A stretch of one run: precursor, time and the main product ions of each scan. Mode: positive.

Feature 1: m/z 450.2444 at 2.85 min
89.056  4%, 133.086  2%, 144.077  3%, 155.105  2%
166.088  3%, 177.111  1%, 181.049  1%, 188.105  1%
193.070  1%, 210.113  3%, 254.146  1%, 327.160  1%
433.215  1%, 439.250  3%, 447.232  3%, 447.734  5%
448.257  2%, 450.244  100%

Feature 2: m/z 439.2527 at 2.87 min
89.055  32%, 121.033  13%, 123.078  13%, 133.080  30%
144.074  26%, 166.088  15%, 177.110  27%, 183.066  14%
202.105  14%, 210.112  21%, 221.134  25%, 243.150  18%
265.141  38%, 267.090  16%, 345.145  14%, 436.182  14%
437.178  21%, 437.255  100%

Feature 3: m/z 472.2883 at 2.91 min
80.050  19%, 89.055  75%, 102.065  37%, 111.068  19%
124.076  23%, 133.083  94%, 135.080  17%, 155.100  35%
177.111  100%, 199.126  17%, 219.128  13%, 221.137  18%
233.076  38%, 297.150  18%, 453.254  14%, 469.239  40%
469.281  28%, 470.287  23%

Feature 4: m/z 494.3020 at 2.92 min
80.050  11%, 87.039  11%, 89.055  86%, 102.062  6%
124.076  14%, 133.083  100%, 134.085  8%, 146.091  9%
155.098  28%, 168.104  10%, 177.112  50%, 178.116  6%
199.123  21%, 221.136  24%, 233.077  10%, 243.151  10%
283.152  18%, 491.262  9%

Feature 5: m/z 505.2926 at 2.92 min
89.056  66%, 126.124  100%, 133.082  86%, 144.073  35%
155.098  21%, 166.088  75%, 177.111  51%, 188.100  45%
210.116  45%, 221.138  27%, 232.131  27%, 233.076  21%
254.139  16%, 255.149  14%, 293.133  16%, 293.169  17%
457.153  17%, 505.299  24%

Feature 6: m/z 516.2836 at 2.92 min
133.084  4%, 135.111  1%, 145.076  1%, 166.092  1%
188.103  4%, 193.155  1%, 209.154  2%, 210.115  2%
211.169  2%, 254.142  2%, 307.114  2%, 307.142  3%
309.162  2%, 505.290  1%, 513.272  5%, 513.781  6%
514.300  2%, 516.284  100%

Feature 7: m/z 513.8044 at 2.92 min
89.054  26%, 133.083  100%, 177.111  18%, 188.100  47%
199.124  19%, 205.094  23%, 209.149  18%, 210.108  21%
233.075  67%, 252.170  21%, 301.133  20%, 305.140  64%
307.158  23%, 505.290  62%, 505.794  61%, 511.224  44%
511.286  25%, 511.825  19%

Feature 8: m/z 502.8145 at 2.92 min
89.056  56%, 126.124  76%, 133.083  100%, 144.075  46%
166.090  36%, 177.109  32%, 188.102  43%, 210.115  27%
232.128  30%, 233.077  78%, 267.059  27%, 291.123  43%
291.157  26%, 293.138  32%, 295.051  48%, 313.060  65%
457.150  28%, 501.260  58%

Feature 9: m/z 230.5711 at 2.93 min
105.030  100%, 106.034  7%, 107.040  3%, 145.015  4%
149.057  22%, 150.060  17%, 151.063  3%, 155.105  2%
160.991  11%, 163.025  21%, 178.999  31%, 181.036  13%
197.011  41%, 198.010  2%, 207.054  11%, 212.099  3%
215.022  43%, 225.062  22%

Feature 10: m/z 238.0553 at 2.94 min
85.061  8%, 105.029  100%, 105.064  10%, 145.022  11%
145.104  8%, 149.057  68%, 150.061  16%, 163.071  36%
168.135  10%, 175.146  9%, 182.971  14%, 194.976  8%
200.980  15%, 219.174  9%, 220.131  8%, 220.990  16%
229.082  9%, 230.993  16%

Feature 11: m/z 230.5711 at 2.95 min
105.030  100%, 106.033  10%, 145.014  6%, 149.058  25%
150.060  13%, 160.988  9%, 163.026  13%, 179.001  21%
181.036  14%, 195.050  2%, 197.013  40%, 198.018  3%
207.050  20%, 213.108  3%, 215.022  54%, 216.026  3%
217.014  2%, 225.064  10%

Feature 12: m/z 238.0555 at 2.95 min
90.943  6%, 97.023  5%, 105.030  100%, 106.033  9%
123.077  11%, 137.088  6%, 149.057  73%, 155.103  8%
163.073  39%, 178.095  5%, 181.036  6%, 200.980  8%
212.986  15%, 220.985  6%, 221.116  22%, 226.981  7%
230.991  8%, 232.005  6%

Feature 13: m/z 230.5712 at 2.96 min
105.030  100%, 106.032  9%, 145.014  7%, 149.058  33%
150.061  28%, 160.991  14%, 163.025  11%, 171.097  5%
175.147  4%, 178.999  32%, 181.037  19%, 189.114  7%
193.158  5%, 197.012  49%, 199.141  5%, 207.056  24%
215.021  53%, 225.066  30%

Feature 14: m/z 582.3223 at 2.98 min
89.055  2%, 133.083  7%, 144.075  4%, 166.091  3%
177.108  3%, 188.103  2%, 232.132  2%, 267.157  1%
351.183  2%, 387.161  1%, 421.148  2%, 571.833  3%
579.310  7%, 579.819  5%, 579.842  6%, 580.321  3%
580.341  3%, 582.324  100%

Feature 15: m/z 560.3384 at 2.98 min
89.056  66%, 102.065  13%, 124.079  14%, 133.084  100%
146.094  12%, 155.096  32%, 166.087  11%, 177.110  81%
199.126  31%, 221.139  24%, 243.151  12%, 265.165  14%
333.169  11%, 337.106  16%, 349.192  12%, 351.176  33%
351.218  20%, 557.296  14%

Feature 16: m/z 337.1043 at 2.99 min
101.052  1%, 105.027  1%, 152.019  1%, 156.077  1%
161.057  1%, 167.104  1%, 178.061  1%, 181.053  1%
193.074  1%, 211.076  1%, 221.073  2%, 235.092  1%
282.073  1%, 291.169  1%, 301.173  1%, 304.154  1%
335.183  41%, 337.104  100%

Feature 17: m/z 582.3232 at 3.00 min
87.039  9%, 89.056  41%, 131.067  9%, 133.085  60%
155.097  19%, 177.110  34%, 199.123  26%, 221.137  28%
243.154  10%, 265.142  10%, 265.166  8%, 267.159  17%
268.084  15%, 351.213  8%, 571.342  8%, 579.317  16%
579.344  15%, 582.322  100%

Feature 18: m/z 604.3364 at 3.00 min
89.055  11%, 133.083  17%, 134.089  2%, 144.075  3%
166.090  5%, 177.112  3%, 221.137  5%, 232.130  2%
243.156  3%, 254.138  4%, 351.180  4%, 365.137  5%
393.148  2%, 593.350  5%, 601.333  7%, 601.825  6%
602.358  5%, 604.334  100%

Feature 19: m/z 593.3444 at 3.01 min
89.057  79%, 133.083  100%, 144.074  42%, 166.091  40%
177.112  56%, 188.103  77%, 221.138  29%, 254.142  39%
281.169  21%, 283.174  23%, 335.192  22%, 337.107  83%
351.175  36%, 589.805  26%, 590.319  23%, 590.819  22%
591.305  43%, 593.344  49%

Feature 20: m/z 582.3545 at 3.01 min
89.054  64%, 124.078  26%, 133.084  100%, 146.090  22%
155.096  34%, 177.111  68%, 181.050  16%, 199.124  62%
221.136  41%, 243.151  24%, 265.163  20%, 267.160  24%
268.085  28%, 337.106  27%, 339.175  17%, 579.318  26%
580.304  17%, 580.354  24%

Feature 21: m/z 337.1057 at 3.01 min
105.028  1%, 150.060  2%, 177.090  1%, 335.182  43%
337.104  100%

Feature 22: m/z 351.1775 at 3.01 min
195.101  6%, 211.180  4%, 235.093  52%, 237.101  4%
271.041  3%, 275.131  6%, 277.107  6%, 277.865  3%
291.156  11%, 293.136  25%, 294.134  3%, 308.703  4%
321.150  4%, 327.022  3%, 333.201  8%, 349.161  31%
349.199  25%, 351.177  100%

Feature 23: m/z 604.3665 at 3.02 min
89.054  45%, 124.077  39%, 133.083  100%, 144.072  21%
146.091  47%, 155.096  46%, 164.102  32%, 177.111  70%
199.122  39%, 219.119  24%, 221.139  67%, 277.105  62%
283.171  44%, 289.140  21%, 337.102  33%, 349.177  26%
351.181  25%, 601.339  25%

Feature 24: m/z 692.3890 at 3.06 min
87.042  3%, 89.057  3%, 123.076  3%, 137.056  4%
177.114  4%, 210.120  4%, 213.115  4%, 261.114  3%
279.155  3%, 337.116  6%, 367.211  6%, 368.200  3%
377.193  4%, 681.398  4%, 689.375  5%, 689.899  6%
690.395  9%, 692.391  100%

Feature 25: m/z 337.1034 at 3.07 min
99.076  1%, 109.061  1%, 127.072  1%, 135.081  1%
142.060  1%, 152.076  1%, 161.092  1%, 197.079  1%
202.106  2%, 235.098  1%, 249.108  1%, 249.146  2%
275.124  1%, 291.133  1%, 300.160  1%, 312.159  1%
335.182  14%, 337.104  100%

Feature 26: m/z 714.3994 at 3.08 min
81.028  11%, 99.038  8%, 131.085  7%, 149.089  14%
177.113  12%, 199.125  9%, 201.126  11%, 232.130  8%
265.163  9%, 332.156  7%, 335.182  8%, 367.180  7%
463.285  10%, 668.404  8%, 697.533  9%, 711.918  25%
712.448  12%, 714.400  100%

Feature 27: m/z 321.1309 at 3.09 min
141.081  2%, 183.103  2%, 195.094  2%, 212.101  2%
215.112  2%, 218.176  2%, 222.064  2%, 227.105  2%
235.115  2%, 259.089  2%, 265.114  2%, 277.094  2%
289.173  1%, 303.176  3%, 319.112  12%, 319.148  5%
319.186  4%, 321.131  100%

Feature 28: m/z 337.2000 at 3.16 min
93.065  1%, 105.028  1%, 123.042  2%, 136.044  1%
151.077  2%, 153.090  2%, 185.118  2%, 191.104  2%
200.036  1%, 207.063  1%, 223.093  1%, 227.113  1%
263.161  2%, 265.134  2%, 279.164  1%, 321.143  2%
335.185  16%, 337.199  100%

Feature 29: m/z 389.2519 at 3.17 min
131.085  2%, 143.084  2%, 143.107  2%, 149.097  3%
155.035  2%, 165.088  2%, 173.096  2%, 181.121  3%
197.007  2%, 203.139  3%, 229.157  3%, 270.074  2%
306.167  2%, 325.094  2%, 333.164  6%, 370.134  3%
387.171  2%, 389.252  100%

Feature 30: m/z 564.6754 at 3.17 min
89.056  33%, 102.065  14%, 131.073  18%, 133.083  42%
146.088  18%, 155.096  35%, 177.111  35%, 181.050  15%
199.137  14%, 249.144  49%, 251.124  23%, 283.174  15%
337.105  100%, 337.194  24%, 338.097  22%, 357.165  16%
365.197  17%, 562.302  14%

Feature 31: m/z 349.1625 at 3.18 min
81.063  2%, 93.069  2%, 125.092  3%, 133.030  3%
137.129  2%, 171.099  2%, 193.118  2%, 203.075  2%
225.116  2%, 241.112  3%, 249.142  3%, 290.164  3%
311.253  3%, 330.133  2%, 333.200  3%, 347.130  2%
347.185  8%, 349.163  100%

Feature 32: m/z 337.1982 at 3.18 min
105.028  1%, 151.073  1%, 151.114  1%, 176.068  1%
189.122  1%, 196.123  1%, 206.156  1%, 229.077  1%
237.113  1%, 237.165  1%, 251.052  1%, 259.083  1%
292.107  1%, 295.055  1%, 335.149  5%, 335.185  12%
335.221  2%, 337.198  100%

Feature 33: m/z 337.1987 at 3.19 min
83.082  2%, 143.104  2%, 165.085  4%, 183.095  2%
207.099  3%, 208.066  2%, 235.101  2%, 250.087  2%
261.190  2%, 262.187  2%, 265.140  2%, 273.129  2%
301.142  2%, 319.157  2%, 335.133  2%, 335.183  24%
335.232  3%, 337.200  100%

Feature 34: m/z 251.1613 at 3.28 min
79.042  4%, 97.063  4%, 111.042  4%, 111.075  3%
113.036  3%, 136.120  3%, 137.090  3%, 145.101  3%
149.060  4%, 190.093  3%, 191.110  4%, 209.096  3%
221.071  3%, 233.114  3%, 233.150  3%, 233.168  4%
234.143  4%, 251.161  100%

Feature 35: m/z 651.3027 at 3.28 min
123.075  5%, 145.085  5%, 187.114  8%, 227.142  5%
289.105  5%, 307.193  4%, 335.138  8%, 335.183  53%
336.189  13%, 337.107  100%, 338.109  23%, 351.217  9%
422.174  5%, 423.198  5%, 451.232  5%, 546.806  5%
649.328  7%, 649.361  10%

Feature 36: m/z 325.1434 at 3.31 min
121.065  12%, 133.062  18%, 141.091  17%, 143.081  13%
153.051  15%, 154.054  14%, 177.051  22%, 178.059  34%
181.086  11%, 191.068  22%, 207.141  12%, 263.161  11%
287.194  12%, 289.188  14%, 291.197  16%, 307.184  12%
323.184  40%, 325.144  100%

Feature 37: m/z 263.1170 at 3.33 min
81.068  3%, 139.036  6%, 203.105  2%, 217.129  2%
261.110  100%, 261.165  2%, 263.116  32%

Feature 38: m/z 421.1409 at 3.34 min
125.094  4%, 149.059  9%, 157.087  5%, 171.103  5%
213.114  9%, 214.108  4%, 227.129  13%, 231.120  12%
245.140  15%, 261.112  7%, 303.132  5%, 383.204  8%
384.210  5%, 401.218  21%, 402.220  8%, 419.171  13%
419.242  21%, 421.147  100%

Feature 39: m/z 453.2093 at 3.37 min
133.100  12%, 151.111  5%, 165.125  6%, 201.106  6%
207.146  6%, 209.115  6%, 227.116  5%, 251.128  6%
290.167  8%, 306.160  7%, 309.168  13%, 311.162  8%
335.183  26%, 393.156  10%, 393.227  11%, 433.229  6%
451.266  100%, 453.211  100%

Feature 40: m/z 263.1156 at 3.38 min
261.109  100%, 263.116  25%

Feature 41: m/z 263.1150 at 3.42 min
261.108  100%, 263.115  27%

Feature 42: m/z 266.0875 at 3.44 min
99.037  14%, 105.031  21%, 106.031  14%, 117.083  19%
123.032  16%, 125.096  11%, 163.004  13%, 163.071  48%
181.119  12%, 182.973  13%, 194.970  12%, 200.982  12%
205.009  13%, 212.985  17%, 235.013  22%, 251.023  15%
253.017  100%, 253.097  13%

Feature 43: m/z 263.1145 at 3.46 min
135.072  2%, 205.123  2%, 261.110  100%, 263.118  26%

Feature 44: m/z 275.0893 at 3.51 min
135.113  9%, 161.062  5%, 162.151  4%, 163.140  5%
171.043  5%, 179.066  6%, 185.088  8%, 192.057  6%
195.095  5%, 201.118  4%, 207.107  6%, 218.079  5%
230.075  9%, 253.094  5%, 259.116  5%, 266.087  4%
273.111  6%, 275.088  100%

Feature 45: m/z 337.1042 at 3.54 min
143.105  2%, 166.120  1%, 167.061  1%, 191.139  2%
194.120  2%, 211.129  2%, 221.105  1%, 223.135  1%
247.193  1%, 248.108  1%, 259.047  1%, 303.187  1%
318.232  1%, 326.768  1%, 335.151  2%, 335.183  4%
335.221  12%, 337.105  100%

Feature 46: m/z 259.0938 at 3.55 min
259.094  100%

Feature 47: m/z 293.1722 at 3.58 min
93.063  12%, 107.079  9%, 111.076  11%, 112.079  12%
121.097  8%, 123.039  35%, 139.065  9%, 163.070  10%
173.129  8%, 177.090  19%, 183.095  14%, 203.098  9%
235.130  39%, 257.186  12%, 275.206  13%, 277.219  16%
278.221  11%, 293.172  100%

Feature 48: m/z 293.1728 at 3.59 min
93.065  18%, 111.079  14%, 123.039  76%, 149.100  11%
151.069  12%, 151.107  12%, 153.084  8%, 155.103  8%
165.088  8%, 177.087  29%, 183.098  31%, 209.124  8%
211.094  8%, 235.129  58%, 277.213  20%, 291.167  8%
291.192  13%, 293.171  100%

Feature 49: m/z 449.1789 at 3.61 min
125.094  2%, 133.062  10%, 189.110  4%, 209.078  1%
227.130  2%, 235.166  2%, 241.147  3%, 245.135  2%
247.153  2%, 259.158  2%, 297.134  2%, 304.275  2%
351.212  2%, 411.246  4%, 412.244  2%, 429.246  7%
447.264  9%, 449.178  100%

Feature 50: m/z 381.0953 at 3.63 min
133.100  6%, 140.986  5%, 143.119  5%, 147.113  9%
155.075  6%, 167.067  7%, 183.109  6%, 201.131  6%
213.094  5%, 223.102  10%, 233.076  50%, 263.129  5%
279.245  5%, 288.116  6%, 345.246  10%, 379.210  23%
379.243  10%, 381.095  100%

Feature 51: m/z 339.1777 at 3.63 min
109.098  2%, 125.094  2%, 153.087  4%, 163.071  2%
181.061  2%, 295.103  2%, 323.162  2%, 337.105  100%
337.200  8%, 337.238  3%, 339.177  13%

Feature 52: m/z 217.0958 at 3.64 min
96.085  5%, 152.141  6%, 161.024  6%, 163.047  6%
184.095  8%, 190.081  7%, 193.067  4%, 195.100  10%
198.167  6%, 204.971  8%, 207.112  8%, 215.024  5%
217.100  100%

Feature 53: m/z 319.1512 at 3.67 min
99.076  2%, 135.076  2%, 153.013  3%, 155.103  6%
179.111  3%, 197.118  3%, 219.078  2%, 226.099  3%
230.080  2%, 234.041  2%, 275.060  2%, 289.128  2%
300.157  3%, 308.181  3%, 317.144  4%, 317.174  5%
317.226  3%, 319.152  100%

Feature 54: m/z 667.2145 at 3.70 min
227.142  9%, 267.153  6%, 293.135  5%, 337.105  46%
338.109  26%, 351.210  6%, 353.099  100%, 353.229  7%
354.101  26%, 355.216  6%, 367.170  6%, 426.155  7%
472.202  7%, 610.252  7%, 664.335  6%, 665.338  9%
665.400  19%, 665.440  15%

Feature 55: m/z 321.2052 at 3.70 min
93.066  10%, 100.046  8%, 127.112  11%, 145.099  8%
163.068  8%, 167.069  8%, 182.052  7%, 207.101  8%
209.149  7%, 246.113  8%, 270.144  12%, 277.139  11%
283.133  8%, 301.185  7%, 303.189  15%, 319.151  52%
319.185  11%, 321.204  100%

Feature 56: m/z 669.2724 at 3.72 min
227.141  4%, 287.166  2%, 337.106  21%, 338.104  3%
353.100  15%, 354.094  3%, 377.176  2%, 403.215  1%
429.181  3%, 489.215  3%, 549.234  5%, 550.230  3%
609.256  13%, 610.251  6%, 666.321  2%, 666.373  2%
667.327  5%, 669.274  100%

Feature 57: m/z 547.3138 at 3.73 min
151.087  7%, 213.112  8%, 227.123  25%, 233.074  12%
261.113  27%, 335.181  10%, 337.104  100%, 338.111  16%
341.191  9%, 355.222  10%, 359.206  22%, 387.205  19%
387.234  9%, 415.232  15%, 511.288  14%, 529.307  18%
530.302  18%, 545.339  32%

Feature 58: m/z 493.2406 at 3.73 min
99.040  3%, 125.053  4%, 233.075  7%, 235.133  3%
249.149  8%, 267.116  4%, 277.185  3%, 281.129  4%
291.199  4%, 335.224  3%, 435.275  5%, 473.305  4%
477.272  5%, 490.265  7%, 490.337  3%, 491.270  16%
491.345  6%, 493.241  100%

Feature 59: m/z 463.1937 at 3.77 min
198.061  2%, 227.139  2%, 233.076  2%, 241.087  2%
241.136  2%, 247.162  2%, 249.136  2%, 271.114  2%
298.124  2%, 321.161  2%, 347.111  2%, 348.112  3%
460.264  3%, 460.306  2%, 461.207  4%, 461.254  6%
461.282  8%, 463.193  100%

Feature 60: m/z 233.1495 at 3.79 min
85.061  10%, 147.044  16%, 151.110  9%, 159.114  8%
161.093  7%, 163.037  9%, 172.167  7%, 188.089  7%
191.056  13%, 207.075  8%, 209.067  13%, 214.040  10%
215.115  10%, 223.119  10%, 227.048  7%, 233.153  100%

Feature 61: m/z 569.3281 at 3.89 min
123.037  5%, 149.057  8%, 166.092  6%, 213.103  4%
227.131  5%, 245.148  4%, 261.109  13%, 320.190  10%
335.092  4%, 381.221  5%, 409.220  7%, 523.215  4%
566.336  6%, 566.372  7%, 567.270  6%, 567.319  12%
567.354  16%, 569.329  100%

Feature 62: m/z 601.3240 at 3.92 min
117.087  15%, 175.133  21%, 189.110  19%, 227.127  77%
228.130  10%, 243.141  13%, 261.108  24%, 337.113  21%
365.137  77%, 366.139  12%, 397.223  25%, 413.217  64%
414.224  17%, 415.232  18%, 583.314  100%, 584.313  27%
598.335  37%, 599.330  15%

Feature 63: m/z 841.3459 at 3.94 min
167.087  1%, 221.131  1%, 261.160  1%, 279.176  2%
339.195  2%, 399.221  1%, 421.195  1%, 601.257  2%
602.255  1%, 661.287  3%, 662.288  2%, 721.303  6%
722.296  1%, 781.325  21%, 782.331  6%, 783.323  2%
839.345  1%, 841.345  100%

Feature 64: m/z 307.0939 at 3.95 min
115.944  4%, 123.090  4%, 139.109  4%, 161.054  5%
177.157  4%, 220.083  4%, 227.061  5%, 231.129  5%
235.083  4%, 241.084  5%, 267.105  4%, 271.176  5%
275.147  4%, 291.197  7%, 298.151  6%, 305.176  13%
305.206  6%, 307.094  100%

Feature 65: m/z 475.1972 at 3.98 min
89.057  26%, 149.024  24%, 149.056  73%, 163.074  100%
213.122  15%, 233.083  17%, 233.155  14%, 257.105  14%
275.123  26%, 295.129  16%, 317.135  21%, 341.106  16%
415.186  49%, 416.193  18%, 472.281  13%, 473.247  43%
473.296  17%, 473.346  16%

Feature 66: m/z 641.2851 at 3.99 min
89.055  8%, 135.078  10%, 213.113  8%, 227.128  42%
301.101  14%, 303.113  9%, 330.296  8%, 337.106  12%
421.207  10%, 453.185  16%, 454.201  12%, 471.194  15%
483.258  9%, 638.373  17%, 638.397  16%, 639.287  8%
639.337  44%, 641.286  100%

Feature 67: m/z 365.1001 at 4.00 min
95.082  3%, 149.060  2%, 152.993  2%, 162.978  6%
180.987  20%, 195.102  2%, 198.999  9%, 222.109  2%
237.038  3%, 255.064  6%, 258.128  2%, 270.091  2%
281.159  3%, 310.806  2%, 329.206  2%, 363.207  5%
363.243  3%, 365.101  100%

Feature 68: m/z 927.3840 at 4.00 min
179.080  2%, 195.117  1%, 365.207  2%, 425.201  1%
425.227  2%, 426.240  1%, 567.254  1%, 627.282  1%
687.297  1%, 747.327  1%, 807.337  5%, 808.354  3%
867.360  15%, 868.361  8%, 869.369  3%, 897.470  1%
925.515  1%, 927.382  100%

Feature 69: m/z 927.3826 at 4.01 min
365.214  4%, 425.227  1%, 437.189  2%, 509.210  1%
567.259  2%, 627.268  1%, 687.311  1%, 688.304  1%
747.325  3%, 748.351  1%, 807.343  6%, 808.339  3%
867.362  14%, 868.364  6%, 868.450  1%, 869.368  3%
925.482  1%, 927.383  100%

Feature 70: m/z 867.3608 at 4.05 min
325.131  4%, 341.199  4%, 359.227  5%, 426.209  4%
455.230  3%, 511.350  4%, 551.347  3%, 563.634  3%
571.753  3%, 703.209  3%, 747.329  4%, 748.327  5%
807.339  13%, 808.350  10%, 863.442  5%, 864.507  4%
865.419  5%, 867.363  100%

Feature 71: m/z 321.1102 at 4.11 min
86.093  6%, 89.018  14%, 107.086  7%, 117.078  5%
123.116  8%, 127.071  10%, 143.066  6%, 145.080  9%
153.087  6%, 195.084  7%, 197.087  6%, 279.103  6%
301.170  6%, 301.198  9%, 305.203  6%, 319.152  5%
319.232  7%, 321.112  100%

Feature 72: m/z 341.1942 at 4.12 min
94.061  10%, 105.031  12%, 135.109  16%, 137.093  11%
155.137  13%, 161.055  12%, 163.076  67%, 163.103  11%
184.133  10%, 187.010  14%, 237.110  11%, 247.243  12%
275.083  14%, 285.142  11%, 325.199  45%, 339.109  17%
339.251  44%, 341.192  100%

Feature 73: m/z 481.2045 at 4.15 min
143.102  12%, 165.124  12%, 193.120  13%, 209.151  11%
217.158  12%, 223.096  10%, 293.212  16%, 329.249  10%
421.177  13%, 422.190  12%, 423.189  13%, 443.290  12%
445.312  11%, 478.280  13%, 478.323  21%, 479.241  15%
479.271  14%, 481.205  100%

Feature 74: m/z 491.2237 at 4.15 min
125.092  5%, 149.056  5%, 160.992  5%, 221.118  4%
251.129  4%, 267.051  4%, 311.143  4%, 334.095  100%
335.103  19%, 369.191  6%, 371.078  4%, 475.104  5%
475.298  4%, 488.317  5%, 489.246  5%, 489.312  8%
489.361  5%, 491.225  53%

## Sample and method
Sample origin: Homo sapiens
Acquired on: maXis
Study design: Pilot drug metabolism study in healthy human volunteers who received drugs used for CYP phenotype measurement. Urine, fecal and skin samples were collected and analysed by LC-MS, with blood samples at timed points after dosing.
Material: skin
Clinical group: healthy
Study: DrugMetabolism
